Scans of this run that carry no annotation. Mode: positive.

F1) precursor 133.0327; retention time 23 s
{"ions": [[65.0140, 9], [92.0248, 16], [94.0407, 5], [109.0511, 10], [119.0357, 100]]}

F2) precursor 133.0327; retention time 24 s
{"ions": [[92.0253, 15], [109.0526, 7], [119.0359, 100]]}

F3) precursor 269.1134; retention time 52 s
{"ions": [[135.0309, 15], [136.0758, 9], [137.0468, 7], [152.0574, 100], [153.0428, 11], [153.0589, 8]]}

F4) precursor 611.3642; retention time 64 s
{"ions": [[110.0745, 7], [120.0816, 8], [166.0609, 11], [166.0874, 5], [175.1193, 9], [209.1451, 4], [237.1364, 19], [274.1898, 5], [294.1531, 5], [320.1804, 7], [338.1848, 16], [594.3359, 7], [611.3611, 100]]}

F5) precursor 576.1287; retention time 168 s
{"ions": [[105.0338, 9], [174.0252, 5], [180.0669, 5], [192.0341, 19], [210.0443, 28], [218.0133, 17], [228.0554, 26], [236.0242, 45], [254.0351, 100], [255.0390, 9], [272.0449, 29], [327.1038, 24], [345.1115, 21], [346.1172, 6], [353.0829, 6], [358.0579, 4], [371.0927, 11], [397.0721, 34], [398.0736, 8], [415.0821, 80], [416.0860, 13]]}

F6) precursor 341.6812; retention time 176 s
{"ions": [[86.0969, 24], [110.0720, 100], [111.0744, 6], [159.0777, 4], [207.0881, 7], [221.1043, 9], [249.0991, 8], [252.1109, 9], [253.0947, 7], [267.1095, 7], [288.1087, 5], [306.1217, 12], [324.1319, 15]]}

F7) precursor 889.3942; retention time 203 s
{"ions": [[136.0767, 30], [258.1090, 58], [283.1302, 31], [288.1571, 14], [297.1570, 16], [327.1325, 18], [393.1763, 17], [421.1736, 26], [426.1984, 51], [451.2213, 15], [490.1932, 41], [508.2038, 38], [561.2682, 18], [579.2783, 25], [589.2631, 61], [590.2648, 21], [607.2750, 53], [608.2765, 15], [690.3090, 14], [708.3223, 34], [709.3243, 13], [889.3932, 100]]}

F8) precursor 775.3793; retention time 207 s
{"ions": [[86.0971, 6], [127.0872, 5], [141.1032, 9], [147.1139, 5], [169.0977, 11], [186.1249, 100], [187.1268, 9], [214.1197, 79], [215.1254, 9], [218.1515, 4], [243.1346, 9], [305.1819, 9], [327.2036, 23], [420.2099, 14], [456.2465, 8], [519.2772, 9], [666.3466, 9], [668.8240, 10], [669.3250, 8], [775.3787, 11]]}

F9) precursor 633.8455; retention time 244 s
{"ions": [[86.0973, 100], [110.0720, 32], [141.1025, 11], [159.0907, 16], [172.0732, 11], [183.1139, 13], [199.1817, 19], [200.1413, 13], [203.1404, 69], [211.1099, 13], [227.1761, 14], [228.1346, 31], [239.1155, 12], [285.1559, 13], [301.1159, 11], [324.1477, 12], [419.6994, 12], [462.2439, 16], [462.7453, 11], [465.2845, 11], [476.2409, 17], [476.7412, 10]]}

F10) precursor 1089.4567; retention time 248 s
{"ions": [[375.2037, 17], [377.1448, 18], [495.1743, 19], [592.1882, 19], [609.2175, 33], [711.2642, 20], [728.2881, 23], [738.2756, 16], [739.2599, 44], [740.2616, 20], [756.2834, 86], [757.2851, 40], [841.3736, 18], [851.3560, 14], [852.3436, 43], [853.3460, 20], [869.3678, 65], [870.3730, 39], [983.3826, 18], [1000.4115, 31], [1001.4130, 21], [1089.4570, 100]]}

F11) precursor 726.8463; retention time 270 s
{"ions": [[110.0720, 26], [136.0765, 100], [171.0775, 26], [189.0882, 40], [209.1045, 20], [217.0831, 67], [223.1565, 10], [251.1038, 24], [251.1519, 17], [279.0988, 17], [322.1883, 11], [340.1452, 21], [382.2457, 40], [393.1416, 11], [453.2292, 18], [453.2823, 24], [495.1722, 16], [566.3117, 9], [584.3226, 30], [585.3253, 11], [697.4064, 27], [698.4089, 11]]}

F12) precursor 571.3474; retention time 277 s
{"ions": [[86.0963, 11], [149.1356, 6], [159.1189, 16], [161.1348, 10], [184.0739, 6], [213.1622, 6], [227.1775, 11], [241.1944, 5], [245.1534, 6], [255.2160, 7], [273.1889, 7], [311.1510, 7], [337.2545, 16], [355.2655, 100], [356.2707, 28], [357.2727, 6], [373.2733, 39], [374.2760, 8], [471.3199, 6], [527.2933, 16], [528.2972, 6], [545.3088, 6]]}

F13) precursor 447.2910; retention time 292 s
{"ions": [[123.0815, 2], [285.1870, 4], [386.2689, 2], [447.2946, 100]]}

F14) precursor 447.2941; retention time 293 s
{"ions": [[86.0975, 1], [132.1044, 2], [136.0624, 1], [190.1250, 2], [386.2760, 1], [447.2943, 100]]}

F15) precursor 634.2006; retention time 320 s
{"ions": [[502.2575, 5], [520.2717, 7], [534.2214, 11], [536.2355, 100], [537.2390, 39], [538.2419, 8], [554.2484, 9]]}

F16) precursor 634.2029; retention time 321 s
{"ions": [[502.2592, 6], [520.2690, 10], [534.2162, 8], [536.2368, 100], [537.2398, 32], [538.2374, 11], [554.2442, 10]]}

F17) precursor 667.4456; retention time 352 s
{"ions": [[335.1907, 7], [353.2012, 100], [354.2034, 19], [371.2113, 98], [372.2141, 15]]}

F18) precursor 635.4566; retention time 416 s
{"ions": [[337.2057, 76], [338.2098, 15], [355.2166, 100], [356.2195, 19], [635.4531, 5]]}

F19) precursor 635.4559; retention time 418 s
{"ions": [[337.2057, 83], [338.2095, 13], [355.2157, 100], [356.2213, 16], [635.4514, 6]]}

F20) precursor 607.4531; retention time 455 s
{"ions": [[293.2112, 3], [337.2350, 29], [338.2393, 6], [355.2321, 3], [605.4166, 2], [607.4536, 100]]}

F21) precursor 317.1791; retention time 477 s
{"ions": [[97.9671, 7], [146.9974, 6], [204.0664, 5], [222.0792, 5], [245.1091, 7], [279.1276, 8], [284.1308, 5], [297.1393, 7], [317.1794, 100]]}

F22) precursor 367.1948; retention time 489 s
{"ions": [[123.0110, 4], [151.0413, 3], [155.0386, 3], [188.0380, 3], [209.0476, 5], [215.0567, 5], [237.0797, 4], [367.1959, 100]]}

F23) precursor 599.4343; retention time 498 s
{"ions": [[319.1961, 18], [320.2010, 5], [337.2065, 100], [338.2103, 19], [355.2170, 12]]}

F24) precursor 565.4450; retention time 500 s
{"ions": [[83.0874, 1], [109.1016, 1], [123.1203, 1], [135.1183, 1], [161.1361, 1], [245.2245, 1], [246.2321, 1], [293.2102, 15], [294.2151, 3], [295.2244, 15], [296.2296, 2], [297.2327, 1], [563.3666, 1], [563.4310, 2], [565.4443, 100]]}

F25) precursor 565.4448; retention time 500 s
{"ions": [[293.2101, 18], [294.2119, 4], [295.2235, 14], [296.2284, 3], [563.3642, 3], [563.4293, 7], [565.4448, 100]]}

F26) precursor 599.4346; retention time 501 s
{"ions": [[235.2071, 5], [279.2341, 19], [297.2453, 5], [319.1967, 22], [320.1990, 4], [337.2064, 100], [338.2096, 20], [355.2174, 13]]}

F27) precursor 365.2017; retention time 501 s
{"ions": [[319.1989, 31], [320.2014, 7], [337.2061, 100], [338.2114, 15], [339.2101, 4], [355.2143, 21], [356.2195, 5]]}

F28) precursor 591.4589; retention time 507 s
{"ions": [[293.2094, 14], [294.2149, 2], [321.2393, 9], [322.2430, 3], [534.2686, 2], [589.4310, 2], [591.4598, 100]]}

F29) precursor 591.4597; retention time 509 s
{"ions": [[164.0088, 2], [293.2080, 14], [294.2136, 2], [321.2413, 12], [447.2162, 2], [460.2221, 2], [461.2321, 3], [473.2294, 2], [492.2565, 2], [505.2059, 2], [506.2259, 2], [533.2553, 33], [534.2592, 15], [535.2565, 2], [564.2397, 3], [565.2794, 5], [591.4597, 100]]}

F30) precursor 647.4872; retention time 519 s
{"ions": [[333.2455, 14], [334.2479, 4], [337.2364, 100], [338.2401, 19], [647.4847, 51]]}

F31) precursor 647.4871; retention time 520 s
{"ions": [[333.2399, 15], [337.2365, 100], [338.2405, 22], [647.4857, 50]]}

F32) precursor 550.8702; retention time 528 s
{"ions": [[87.0459, 100], [530.3479, 58]]}

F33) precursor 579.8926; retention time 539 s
{"ions": [[87.0447, 100], [117.0912, 50], [145.0880, 21], [203.1291, 29], [226.9508, 20], [341.1952, 23], [559.3755, 27], [559.8720, 49], [577.4947, 25]]}

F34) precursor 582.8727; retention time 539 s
{"ions": [[87.0442, 20], [240.9217, 4], [559.3677, 11], [559.8660, 8], [582.8716, 100]]}

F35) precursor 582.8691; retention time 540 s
{"ions": [[87.0454, 26], [203.1284, 4], [262.8616, 4], [417.2489, 6], [475.2959, 4], [558.0270, 5], [559.3725, 10], [559.8631, 9], [582.8732, 100]]}

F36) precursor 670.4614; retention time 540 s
{"ions": [[117.0904, 6], [175.1384, 8], [389.2585, 6], [622.0363, 11], [670.4588, 100]]}

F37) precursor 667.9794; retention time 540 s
{"ions": [[117.0931, 37], [175.1357, 33], [233.1760, 49], [622.0284, 100], [623.0322, 34]]}

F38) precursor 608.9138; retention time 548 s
{"ions": [[87.0450, 100], [88.0496, 10], [175.1369, 8], [184.8919, 9], [203.1285, 24], [341.1960, 13], [417.2501, 17], [588.3939, 21], [588.8887, 17], [607.2962, 29]]}

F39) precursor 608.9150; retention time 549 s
{"ions": [[87.0451, 86], [88.0493, 6], [117.0912, 6], [157.1269, 4], [175.1318, 6], [203.1268, 11], [233.1823, 4], [417.2461, 7], [461.2428, 5], [475.2884, 5], [533.3240, 6], [547.2735, 22], [548.2769, 6], [588.3891, 11], [588.8909, 12], [607.2950, 100]]}

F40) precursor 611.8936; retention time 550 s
{"ions": [[87.0450, 41], [203.1280, 7], [359.2054, 4], [417.2459, 7], [588.3901, 15], [588.8965, 9], [589.3917, 4], [608.2975, 7], [609.2996, 8], [611.8935, 100]]}

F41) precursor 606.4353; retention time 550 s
{"ions": [[87.0450, 100], [117.0929, 19], [164.0099, 9], [175.1371, 8], [417.2477, 11], [533.3347, 11], [547.2737, 36], [548.2812, 15], [603.4114, 22]]}

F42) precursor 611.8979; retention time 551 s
{"ions": [[87.0445, 44], [203.1288, 5], [311.2981, 6], [341.1970, 5], [475.3018, 5], [588.3865, 9], [588.8909, 6], [591.3673, 5], [608.2952, 9], [609.3029, 5], [611.8964, 100]]}

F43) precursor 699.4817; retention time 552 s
{"ions": [[117.0931, 5], [175.1375, 5], [233.1754, 5], [311.2940, 4], [699.4807, 100]]}

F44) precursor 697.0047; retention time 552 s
{"ions": [[117.0929, 100], [175.1370, 53], [186.1278, 65], [233.1780, 69], [291.2223, 55]]}

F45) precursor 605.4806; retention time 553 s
{"ions": [[87.0450, 7], [117.0906, 1], [307.2274, 21], [308.2332, 4], [309.2289, 1], [321.2427, 9], [322.2491, 2], [547.2772, 2], [603.4120, 4], [605.4791, 100]]}

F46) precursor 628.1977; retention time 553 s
{"ions": [[73.0479, 6], [167.0557, 5], [223.0656, 65], [224.0664, 15], [225.0458, 26], [281.0549, 11], [285.0114, 37], [286.0132, 10], [287.0094, 6], [297.0861, 10], [299.0649, 60], [300.0658, 15], [355.0728, 100], [356.0726, 33], [357.0704, 22], [358.0702, 6], [359.0304, 24], [360.0299, 8], [371.1065, 27], [372.1053, 12], [373.0861, 7], [429.0913, 10]]}

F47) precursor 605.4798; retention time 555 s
{"ions": [[87.0428, 4], [307.2261, 19], [308.2348, 3], [321.2429, 8], [322.2466, 3], [362.8313, 1], [603.4147, 8], [605.4799, 100]]}

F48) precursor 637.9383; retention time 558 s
{"ions": [[87.0452, 100], [157.1228, 8], [158.9672, 7], [175.1335, 12], [203.1295, 19], [226.9539, 8], [390.8623, 6], [417.2459, 7], [617.4109, 16], [617.9098, 12], [635.1613, 18], [636.1530, 12]]}

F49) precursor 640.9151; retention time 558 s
{"ions": [[87.0454, 25], [89.0621, 3], [184.8907, 2], [203.1313, 5], [261.1772, 2], [341.1999, 4], [533.3309, 3], [588.8970, 3], [617.4105, 12], [617.9124, 6], [618.4090, 5], [640.9165, 100]]}

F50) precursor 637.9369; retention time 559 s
{"ions": [[81.0326, 8], [87.0447, 100], [88.0490, 5], [117.0915, 15], [203.1305, 17], [226.9520, 6], [261.1738, 4], [277.2195, 5], [310.3215, 4], [319.2171, 5], [341.1978, 6], [399.2377, 5], [417.2486, 5], [475.2925, 7], [533.3269, 11], [591.3710, 4], [617.4095, 16], [617.9143, 10], [635.1573, 7]]}

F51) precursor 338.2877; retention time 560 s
{"ions": [[134.0986, 22], [135.1011, 2], [266.1920, 3], [267.2006, 6], [268.2059, 1], [338.2877, 100]]}

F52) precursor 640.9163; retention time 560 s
{"ions": [[87.0456, 29], [203.1293, 5], [310.3210, 2], [417.2532, 4], [475.2875, 3], [591.3686, 3], [617.4135, 9], [617.9151, 6], [618.4153, 3], [618.9138, 2], [640.9164, 100]]}

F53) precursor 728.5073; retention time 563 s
{"ions": [[117.0907, 7], [175.1322, 4], [599.4274, 13], [600.4337, 12], [728.5045, 100]]}

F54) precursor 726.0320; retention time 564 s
{"ions": [[117.0922, 64], [175.1342, 64], [389.2585, 61], [393.3035, 43], [563.3745, 32], [599.4373, 100], [600.4356, 30]]}

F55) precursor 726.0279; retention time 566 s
{"ions": [[87.0445, 76], [117.0932, 87], [175.1321, 56], [186.1262, 63], [226.9544, 70], [233.1757, 61], [599.4349, 100], [600.4378, 54]]}

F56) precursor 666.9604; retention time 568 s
{"ions": [[87.0455, 100], [88.0494, 5], [99.0807, 5], [115.0766, 5], [117.0901, 13], [145.0903, 11], [158.9680, 8], [175.1360, 10], [200.1249, 7], [203.1307, 29], [261.1762, 10], [341.1956, 9], [417.2563, 5], [591.3740, 7], [599.4388, 10], [617.9157, 5], [622.0305, 7], [646.4384, 13], [646.9396, 10]]}

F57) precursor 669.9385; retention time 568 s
{"ions": [[87.0452, 26], [88.0506, 3], [145.0897, 3], [200.1245, 3], [203.1300, 6], [261.1777, 3], [319.2129, 2], [341.1967, 3], [417.2473, 4], [457.2769, 2], [475.2865, 4], [533.3365, 2], [599.4382, 4], [646.4340, 6], [646.9344, 6], [669.9379, 100]]}

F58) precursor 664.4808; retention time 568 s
{"ions": [[87.0451, 100], [145.0928, 8], [175.1376, 11], [203.1327, 24], [226.9572, 5], [233.1781, 8], [319.2234, 5], [417.2538, 8], [591.3808, 7], [622.0336, 13], [646.4346, 10]]}

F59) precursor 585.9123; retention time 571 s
{"ions": [[157.1243, 100], [565.3876, 37], [565.8962, 29], [582.3708, 35], [582.8735, 53], [583.3736, 26]]}

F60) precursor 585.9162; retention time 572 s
{"ions": [[99.0819, 43], [115.0783, 33], [157.1256, 100], [215.1684, 46], [371.2430, 41], [565.3845, 42], [565.8996, 25], [567.3617, 29], [582.8792, 48], [583.3859, 32]]}

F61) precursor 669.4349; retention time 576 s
{"ions": [[87.0439, 13], [184.8927, 4], [200.1276, 5], [203.1344, 5], [601.4469, 5], [622.0432, 6], [646.4302, 8], [646.9370, 9], [669.4398, 100]]}

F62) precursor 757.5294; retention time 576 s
{"ions": [[117.0927, 11], [157.1027, 4], [175.1355, 8], [186.1257, 4], [233.1801, 6], [291.2205, 3], [389.2551, 5], [447.3064, 3], [757.5286, 100]]}

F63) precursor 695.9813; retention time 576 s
{"ions": [[87.0452, 100], [117.0932, 28], [203.1277, 17], [216.9260, 14], [226.9572, 15], [417.2453, 12], [675.4558, 14]]}

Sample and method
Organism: Mus musculus
MS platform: maXis
Preparation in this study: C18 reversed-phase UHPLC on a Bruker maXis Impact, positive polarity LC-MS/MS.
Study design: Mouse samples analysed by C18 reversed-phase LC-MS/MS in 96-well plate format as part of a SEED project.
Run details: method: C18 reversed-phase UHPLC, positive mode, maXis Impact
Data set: SEED - select analysis files
Accession: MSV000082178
